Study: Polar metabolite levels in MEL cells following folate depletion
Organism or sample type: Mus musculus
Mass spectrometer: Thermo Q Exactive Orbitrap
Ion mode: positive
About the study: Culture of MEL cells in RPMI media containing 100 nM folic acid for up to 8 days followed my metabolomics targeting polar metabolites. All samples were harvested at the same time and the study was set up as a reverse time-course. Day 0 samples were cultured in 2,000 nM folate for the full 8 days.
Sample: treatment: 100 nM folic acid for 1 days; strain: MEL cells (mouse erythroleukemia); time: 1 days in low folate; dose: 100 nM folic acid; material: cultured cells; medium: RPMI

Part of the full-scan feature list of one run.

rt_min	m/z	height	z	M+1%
1.75	676.454	4.0e5	-	-
1.75	392.254	3.6e5	-	-
1.75	406.352	3.5e5	-	-
1.75	636.459	3.4e5	-	-
1.75	396.331	3.3e5	-	-
1.75	532.384	3.1e5	-	-
1.75	458.287	2.9e5	-	-
1.75	508.303	2.9e5	-	-
1.75	114.091	2.6e5	-	-
1.75	432.250	2.3e5	-	-
1.75	709.547	2.3e5	-	-
1.75	336.325	2.1e5	1	17
1.75	542.426	2.0e5	1	13
1.75	297.057	2.0e5	-	-
1.75	468.389	2.0e5	1	30
1.75	397.378	1.9e5	-	-
1.75	466.410	1.8e5	-	-
1.75	286.117	1.8e5	-	-
1.75	454.373	1.7e5	-	-
1.75	460.399	1.7e5	-	-
1.75	437.372	1.5e5	-	-
1.75	512.415	2.0e5	1	25
1.77	329.004	8.0e5	-	-
1.77	721.554	5.3e5	-	-
1.77	785.650	4.4e5	-	-
1.77	363.310	4.1e5	-	-
1.77	460.269	4.0e5	1	35
1.77	488.358	4.0e5	-	-
1.77	409.280	3.9e5	-	-
1.77	702.539	3.8e5	-	-
1.77	364.341	3.7e5	-	-
1.77	440.358	3.2e5	-	-
1.77	417.357	2.9e5	-	-
1.77	576.409	2.7e5	-	-
1.77	808.516	2.4e5	-	-
1.77	444.331	2.4e5	-	-
1.77	413.229	2.2e5	-	-
1.77	413.323	1.9e5	-	-
1.77	498.400	1.8e5	-	-
1.77	317.304	1.8e5	-	-
1.77	370.331	1.7e5	-	-
1.77	370.294	1.7e5	-	-
1.77	322.237	1.6e5	-	-
1.77	445.329	1.5e5	-	-
1.77	548.298	1.5e5	-	-
1.77	368.315	1.3e5	-	-
1.77	422.383	3.6e5	-	-
1.77	319.284	5.7e4	-	-
1.79	550.350	6.0e5	-	-
1.79	372.065	5.0e5	-	-
1.79	316.320	3.7e5	-	-
1.79	402.224	3.5e5	-	-
1.79	524.298	3.4e5	-	-
1.79	419.372	3.1e5	-	-
1.79	753.560	3.0e5	-	-
1.79	354.336	2.4e5	-	-
1.79	793.555	2.4e5	-	-
1.79	452.394	2.2e5	-	-
1.79	490.375	2.1e5	-	-
1.79	286.273	2.0e5	-	-
1.79	462.396	1.9e5	-	-
1.79	366.321	1.8e5	-	-
1.79	548.333	1.6e5	-	-
1.79	357.167	1.6e5	-	-
1.79	439.381	1.5e5	-	-
1.79	256.227	1.5e5	-	-
1.79	287.148	1.5e5	-	-
1.79	292.284	1.5e5	-	-
1.79	380.279	1.5e5	-	-
1.79	453.368	1.4e5	-	-
1.79	410.374	1.4e5	-	-
1.79	376.342	1.4e5	-	-
1.79	466.175	1.3e5	-	-
1.79	355.224	1.2e5	-	-
1.80	530.287	3.9e5	-	-
1.80	350.326	2.3e5	1	16
1.80	415.211	2.2e5	-	-
1.80	438.405	1.9e5	-	-
1.80	387.193	5.9e4	-	-
1.82	304.175	7.7e5	1	26
1.82	327.007	6.5e5	-	-
1.82	343.187	5.2e5	1	32
1.82	374.062	4.4e5	-	-
1.82	391.229	4.1e5	-	-
1.82	400.305	2.7e5	-	-
1.82	376.059	2.4e5	-	-
1.82	432.237	2.4e5	-	-
1.82	676.547	2.2e5	-	-
1.82	465.433	2.2e5	-	-
1.82	331.001	1.9e5	-	-
1.82	538.387	1.9e5	-	-
1.82	388.245	1.9e5	-	-
1.82	450.414	1.8e5	-	-
1.82	407.336	1.6e5	-	-
1.82	294.263	1.5e5	-	-
1.82	426.342	1.4e5	-	-
1.82	527.379	1.4e5	-	-
1.82	313.175	1.3e5	-	-
1.82	406.294	1.3e5	-	-
1.82	358.200	2.8e5	-	-
1.82	522.320	2.3e5	-	-
1.82	353.305	1.9e5	-	-
1.82	422.290	6.2e4	-	-
1.84	356.243	7.3e5	-	-
1.84	585.270	7.3e5	-	-
1.84	583.323	7.1e5	-	-
1.84	550.386	5.3e5	-	-
1.84	359.203	4.0e5	-	-
1.84	311.185	3.7e5	-	-
1.84	249.206	3.3e5	-	-
1.84	330.263	2.6e5	-	-
1.84	324.216	2.5e5	-	-
1.84	360.180	2.0e5	-	-
1.84	335.278	2.0e5	-	-
1.84	87.286	1.8e5	-	-
1.84	424.305	1.7e5	-	-
1.84	531.291	1.6e5	-	-
1.84	306.299	1.6e5	-	-
1.84	318.227	1.4e5	-	-
1.84	344.315	1.4e5	-	-
1.84	384.310	1.4e5	-	-
1.84	334.331	1.4e5	-	-
1.84	433.240	1.4e5	-	-
1.84	294.227	1.3e5	-	-
1.84	432.368	1.2e5	-	-
1.84	296.206	1.2e5	-	-
1.84	505.411	1.1e5	-	-
1.84	445.288	1.1e5	-	-
1.85	384.295	6.7e4	-	-
1.85	536.407	6.7e4	-	-
1.85	404.221	5.8e4	-	-
1.85	341.304	5.7e4	-	-
1.87	546.355	6.1e5	-	-
1.87	570.354	5.6e5	-	-
1.87	599.318	5.5e5	-	-
1.87	521.341	3.8e5	-	-
1.87	237.196	3.6e5	-	-
1.87	526.313	3.4e5	1	16
1.87	378.357	3.4e5	1	11
1.87	555.291	3.1e5	-	-
1.87	399.394	3.0e5	-	-
1.87	358.368	2.5e5	-	-
1.87	689.557	2.3e5	-	-
1.87	528.272	2.2e5	-	-
1.87	300.164	2.2e5	-	-
1.87	496.302	2.2e5	-	-
1.87	284.185	2.2e5	-	-
1.87	756.587	2.1e5	-	-
1.87	356.279	2.0e5	-	-
1.87	278.232	2.0e5	-	-
1.87	288.253	1.8e5	-	-
1.87	499.286	1.6e5	-	-
1.87	536.371	1.4e5	-	-
1.87	305.268	1.4e5	-	-
1.87	396.274	1.4e5	-	-
1.87	382.295	1.4e5	-	-
1.87	377.326	1.3e5	-	-
1.87	509.344	1.3e5	-	-
1.87	350.217	1.2e5	-	-
1.87	314.232	1.2e5	-	-
1.87	372.347	1.2e5	-	-
1.87	324.274	1.2e5	-	-
1.87	256.180	7.3e5	1	21
1.87	290.142	6.2e5	-	-
1.87	352.305	3.7e5	-	-
1.87	348.201	3.3e5	-	-
1.87	360.310	1.8e5	-	-
1.87	307.247	6.1e4	-	-
1.89	87.398	7.7e5	-	-
1.89	330.336	6.6e5	-	-
1.89	568.339	6.5e5	-	-
1.89	581.308	5.9e5	-	-
1.89	332.207	5.8e5	-	-
1.89	191.164	5.4e5	-	-
1.89	329.279	4.6e5	-	-
1.89	466.329	4.0e5	1	47
1.89	484.366	3.8e5	-	-
1.89	739.509	3.6e5	-	-
1.89	79.841	3.2e5	-	-
1.89	452.276	3.2e5	-	-
1.89	494.360	3.0e5	1	14
1.89	235.154	3.0e5	-	-
1.89	316.211	3.0e5	-	-
1.89	573.302	2.8e5	-	-
1.89	83.067	2.5e5	-	-
1.89	328.320	2.4e5	-	-
1.89	499.348	2.0e5	-	-
1.89	751.542	1.9e5	-	-
1.89	294.206	1.8e5	-	-
1.89	398.289	1.8e5	-	-
1.89	280.211	1.8e5	-	-
1.89	548.371	1.7e5	-	-
1.89	333.299	1.7e5	-	-
1.89	344.242	1.5e5	-	-
1.89	310.222	1.5e5	-	-
1.89	480.272	1.5e5	-	-
1.89	379.249	1.5e5	-	-
1.89	525.302	1.5e5	-	-
1.89	359.164	1.5e5	-	-
1.89	378.322	1.5e5	-	-
1.89	471.307	1.4e5	-	-
1.89	302.195	1.4e5	-	-
1.89	540.330	1.4e5	-	-
1.89	315.122	1.4e5	-	-
1.89	357.246	1.3e5	-	-
1.89	480.344	7.9e5	-	-
1.89	510.355	6.1e5	-	-
1.89	414.285	6.2e4	-	-
1.91	498.282	6.7e5	-	-
1.91	356.352	6.0e5	1	30
1.91	601.334	5.8e5	-	-
1.91	192.138	5.7e5	-	-
1.91	438.297	5.6e5	1	22
1.91	511.395	3.5e5	1	13
1.91	183.078	3.4e5	-	-
1.91	239.127	3.1e5	-	-
1.91	114.111	2.4e5	-	-
1.91	258.242	2.4e5	-	-
1.91	381.340	2.3e5	-	-
1.91	309.227	2.2e5	-	-
1.91	358.295	2.1e5	-	-
1.91	425.302	2.0e5	-	-
1.91	547.358	1.9e5	-	-
1.91	263.149	1.7e5	-	-
1.91	506.287	1.7e5	-	-
1.91	451.281	1.6e5	-	-
1.91	332.279	1.5e5	-	-
1.91	452.313	1.5e5	-	-
1.91	502.291	1.4e5	-	-
1.91	358.222	1.4e5	-	-
1.91	311.258	1.3e5	-	-
1.91	277.199	1.3e5	-	-
1.91	269.174	1.1e5	-	-
1.92	284.221	6.2e5	1	20
1.92	358.233	1.5e5	-	-
1.92	357.236	1.3e5	-	-
1.94	544.339	8.3e5	1	36
1.94	518.321	6.3e5	-	-
1.94	508.340	5.3e5	-	-
1.94	102.128	4.3e5	-	-
1.94	280.175	3.3e5	-	-
1.94	759.603	3.2e5	-	-
1.94	526.377	3.1e5	-	-
1.94	652.410	3.0e5	-	-
1.94	266.196	2.7e5	-	-
1.94	762.526	2.7e5	-	-
1.94	708.511	2.5e5	-	-
1.94	329.316	2.5e5	-	-
1.94	464.283	2.4e5	-	-
1.94	335.212	2.3e5	-	-
1.94	506.360	2.0e5	-	-
1.94	810.525	1.9e5	-	-
1.94	511.359	1.8e5	-	-
1.94	308.206	1.5e5	-	-
1.94	372.222	1.5e5	-	-
1.94	538.422	1.3e5	-	-
1.94	346.222	1.3e5	-	-
1.94	333.200	6.1e4	-	-
1.96	214.180	7.3e5	-	-
1.96	564.358	7.0e5	-	-
1.96	300.216	6.9e5	-	-
1.96	608.385	5.1e5	-	-
1.96	272.222	4.8e5	-	-
1.96	517.330	4.1e5	-	-
1.96	200.164	3.7e5	-	-
1.96	276.138	3.5e5	-	-
1.96	259.238	3.3e5	-	-
1.96	397.271	2.9e5	-	-
1.96	468.344	2.9e5	-	-
1.96	260.131	2.7e5	-	-
1.96	504.341	2.7e5	-	-
1.96	376.305	2.5e5	-	-
1.96	408.222	2.4e5	-	-
1.96	542.323	2.3e5	-	-
1.96	440.313	2.3e5	-	-
1.96	372.238	2.2e5	-	-
1.96	500.304	2.2e5	-	-
1.96	454.328	2.2e5	-	-
1.96	700.526	2.0e5	-	-
1.96	237.138	2.0e5	-	-
1.96	346.258	2.0e5	-	-
1.96	270.206	1.9e5	-	-
1.96	254.211	1.9e5	-	-
1.96	255.159	1.9e5	-	-
1.96	304.248	1.9e5	-	-
1.96	320.170	1.8e5	-	-
1.96	360.201	1.6e5	-	-
1.96	288.180	1.5e5	-	-
1.96	372.274	1.4e5	-	-
1.96	348.237	1.4e5	-	-
1.96	434.338	1.3e5	-	-
1.96	325.248	1.3e5	-	-
1.96	332.170	1.3e5	-	-
1.96	416.300	1.3e5	-	-
1.96	450.306	1.3e5	-	-
1.96	288.217	1.3e5	-	-
1.97	481.348	2.3e5	-	-
1.97	492.308	6.5e4	-	-
1.98	296.243	2.8e5	-	-
1.98	904.588	2.3e5	-	-
1.98	123.055	2.1e5	-	-
1.98	194.118	2.0e5	-	-
1.98	365.301	1.5e5	-	-
1.98	364.233	1.2e5	-	-
1.98	258.279	1.2e5	-	-
1.98	265.184	1.0e5	-	-
1.98	267.195	1.0e5	-	-
1.99	317.189	4.6e5	-	-
2.01	204.105	6.3e5	-	-
2.01	229.199	3.9e5	-	-
2.01	791.539	2.7e5	-	-
2.01	265.191	2.5e5	-	-
2.01	352.196	2.1e5	-	-
2.01	519.325	2.0e5	-	-
2.01	212.201	1.9e5	-	-
2.01	258.206	1.8e5	-	-
2.01	274.201	1.7e5	-	-
2.01	467.348	1.7e5	-	-
2.01	257.222	1.5e5	-	-
2.01	284.170	1.5e5	-	-
2.01	314.305	1.4e5	-	-
2.01	538.350	1.4e5	-	-
2.01	303.300	1.1e5	-	-
2.01	374.290	1.1e5	-	-
2.01	478.292	1.1e5	-	-
2.01	497.380	1.1e5	-	-
2.01	318.191	2.0e5	-	-
2.01	306.191	1.5e5	-	-
2.03	261.253	6.9e5	1	21
2.03	242.175	5.4e5	-	-
2.03	225.196	3.1e5	-	-
2.03	310.201	2.8e5	-	-
2.03	324.165	2.7e5	-	-
2.03	818.604	2.1e5	-	-
2.03	516.305	1.7e5	-	-
2.03	348.274	1.7e5	-	-
2.03	275.149	1.7e5	-	-
2.03	156.150	1.6e5	-	-
2.03	534.295	1.6e5	-	-
2.03	460.311	1.4e5	-	-
2.03	252.188	1.3e5	-	-
2.03	303.264	1.3e5	-	-
2.03	358.233	1.3e5	-	-
2.03	329.152	1.1e5	-	-
2.03	496.420	1.1e5	-	-
2.03	258.170	1.1e5	-	-
2.04	371.326	3.2e5	-	-
2.04	466.292	1.6e5	-	-
2.06	298.274	7.2e5	-	-
2.06	301.293	6.8e5	1	14
2.06	198.185	3.8e5	-	-
2.06	237.169	3.6e5	-	-
2.06	280.139	3.6e5	-	-
2.06	240.144	2.6e5	-	-
2.06	390.285	2.4e5	-	-
2.06	303.173	2.1e5	-	-
2.06	263.112	2.0e5	-	-
2.06	120.081	1.9e5	-	-
2.06	303.239	1.5e5	-	-
2.06	168.138	1.4e5	-	-
2.06	328.248	1.1e5	-	-
2.06	522.320	1.1e5	-	-
2.06	308.170	7.8e5	1	15
2.06	510.319	1.4e5	-	-
2.06	309.126	1.3e5	-	-
2.08	285.180	6.5e5	-	-
2.08	450.321	5.4e5	1	32
2.08	181.170	5.4e5	-	-
2.08	240.123	4.0e5	-	-
2.08	317.279	3.6e5	-	-
2.08	440.277	3.4e5	1	30
2.08	495.379	3.0e5	-	-
2.08	243.206	2.6e5	-	-
2.08	274.274	1.8e5	-	-
2.08	743.540	1.8e5	-	-
2.08	119.090	1.7e5	-	-
2.08	208.170	1.5e5	-	-
2.08	256.191	1.0e5	-	-
2.08	314.196	1.0e5	-	-
2.08	259.137	9.9e4	-	-
2.08	338.217	9.7e4	-	-
2.08	371.228	5.8e4	-	-
2.10	282.279	6.6e5	-	-
2.10	512.335	4.5e5	1	27
2.10	432.310	4.4e5	1	35
2.10	286.274	3.0e5	1	28
2.10	266.222	3.0e5	1	7
2.10	258.116	2.6e5	-	-
2.10	767.575	2.4e5	-	-
2.10	416.285	2.2e5	-	-
2.10	350.210	1.9e5	-	-
2.10	254.159	1.9e5	-	-
2.10	414.299	1.7e5	-	-
2.10	299.277	1.7e5	-	-
2.10	279.170	1.6e5	-	-
2.10	904.589	1.6e5	-	-
2.10	294.191	1.6e5	-	-
2.10	268.175	1.6e5	-	-
2.10	269.222	1.4e5	-	-
2.10	296.170	1.4e5	-	-
